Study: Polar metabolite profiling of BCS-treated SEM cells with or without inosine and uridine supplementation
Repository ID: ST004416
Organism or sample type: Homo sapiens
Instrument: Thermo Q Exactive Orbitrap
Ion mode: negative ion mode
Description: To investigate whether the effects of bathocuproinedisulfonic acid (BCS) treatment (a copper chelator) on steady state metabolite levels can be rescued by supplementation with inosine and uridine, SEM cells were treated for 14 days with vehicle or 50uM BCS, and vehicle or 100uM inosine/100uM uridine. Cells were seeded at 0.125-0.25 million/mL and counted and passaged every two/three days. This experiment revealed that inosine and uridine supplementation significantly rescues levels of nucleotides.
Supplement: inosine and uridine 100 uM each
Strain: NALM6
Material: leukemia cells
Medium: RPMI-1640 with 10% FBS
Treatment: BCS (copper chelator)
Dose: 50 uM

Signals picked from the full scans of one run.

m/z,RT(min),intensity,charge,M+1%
133.016,11.14,1.4e6,1,7
288.950,11.14,9.4e5,-,-
281.015,11.14,4.3e5,-,-
439.054,11.14,4.3e5,-,-
228.052,11.14,2.8e5,-,-
276.072,11.14,1.7e5,-,-
366.927,11.14,1.4e5,-,-
289.949,11.14,1.2e5,-,-
187.026,11.14,1.1e5,-,-
348.917,11.14,1.0e5,-,-
425.094,11.14,9.8e4,-,-
400.949,11.14,8.8e4,-,-
385.062,11.14,7.4e4,-,-
303.036,11.15,2.6e5,-,-
247.057,11.15,1.5e5,-,-
278.998,11.15,1.1e5,-,-
363.094,11.15,7.1e4,-,-
235.010,11.17,1.4e5,-,-
208.938,11.17,1.3e5,-,-
231.051,11.17,1.1e5,-,-
229.047,11.17,7.7e4,-,-
212.998,11.17,6.1e4,-,-
261.073,11.19,2.7e5,-,-
398.968,11.19,9.4e4,-,-
194.942,11.19,8.1e4,-,-
421.042,11.19,6.7e4,-,-
284.041,11.19,6.6e4,-,-
143.073,11.19,6.1e4,-,-
322.078,11.19,6.0e4,-,-
99.020,11.19,5.8e4,-,-
467.085,11.19,5.6e4,-,-
216.910,11.21,2.7e5,-,-
390.981,11.21,2.0e5,-,-
223.010,11.21,7.1e4,-,-
259.977,11.21,6.6e4,-,-
90.028,11.21,6.3e4,-,-
510.078,11.21,5.9e4,-,-
304.982,11.23,1.2e6,1,8
272.041,11.23,8.5e5,-,-
118.943,11.23,2.4e5,-,-
411.047,11.23,1.9e5,-,-
174.938,11.23,1.4e5,-,-
441.033,11.23,1.2e5,-,-
200.057,11.23,8.3e4,-,-
171.140,11.23,6.9e4,-,-
252.915,11.23,4.8e4,-,-
124.000,11.25,6.6e5,-,-
217.036,11.25,6.4e5,-,-
138.972,11.25,3.6e5,-,-
275.018,11.25,2.6e5,-,-
494.928,11.25,1.2e5,-,-
392.036,11.27,4.9e5,-,-
391.020,11.27,2.0e5,-,-
98.956,11.27,1.9e5,-,-
594.926,11.27,1.3e5,-,-
493.064,11.27,1.1e5,-,-
509.059,11.27,9.6e4,-,-
423.058,11.27,7.0e4,-,-
405.012,11.27,5.9e4,-,-
408.047,11.29,1.3e6,-,-
186.005,11.29,1.2e6,1,7
194.928,11.29,1.2e6,-,-
302.966,11.29,2.9e5,-,-
288.987,11.29,2.3e5,-,-
231.015,11.29,2.2e5,-,-
512.094,11.29,1.4e5,-,-
306.998,11.29,1.2e5,-,-
137.037,11.29,1.0e5,-,-
465.069,11.29,1.0e5,-,-
567.065,11.29,1.0e5,-,-
602.910,11.29,8.2e4,-,-
197.913,11.29,7.8e4,-,-
338.005,11.29,7.5e4,-,-
181.027,11.29,6.7e4,-,-
139.016,11.29,6.6e4,-,-
139.024,11.29,6.4e4,-,-
363.068,11.29,5.3e4,-,-
492.932,11.31,8.0e5,1,16
410.047,11.31,7.6e5,-,-
293.051,11.31,6.2e5,-,-
513.090,11.31,4.6e5,1,23
511.074,11.31,2.4e5,-,-
362.084,11.31,2.0e5,-,-
396.970,11.31,1.5e5,-,-
131.000,11.31,9.8e4,-,-
273.044,11.31,9.3e4,-,-
156.031,11.31,9.0e4,-,-
442.017,11.33,9.4e5,1,12
142.016,11.33,5.0e5,-,-
375.038,11.33,4.4e5,-,-
351.038,11.33,3.8e5,-,-
272.992,11.33,2.1e5,-,-
111.021,11.33,2.0e5,-,-
372.971,11.33,1.9e5,-,-
495.080,11.33,1.5e5,-,-
422.038,11.33,1.5e5,-,-
191.012,11.33,1.4e5,-,-
449.074,11.33,1.3e5,-,-
260.992,11.33,1.2e5,-,-
374.041,11.33,1.2e5,-,-
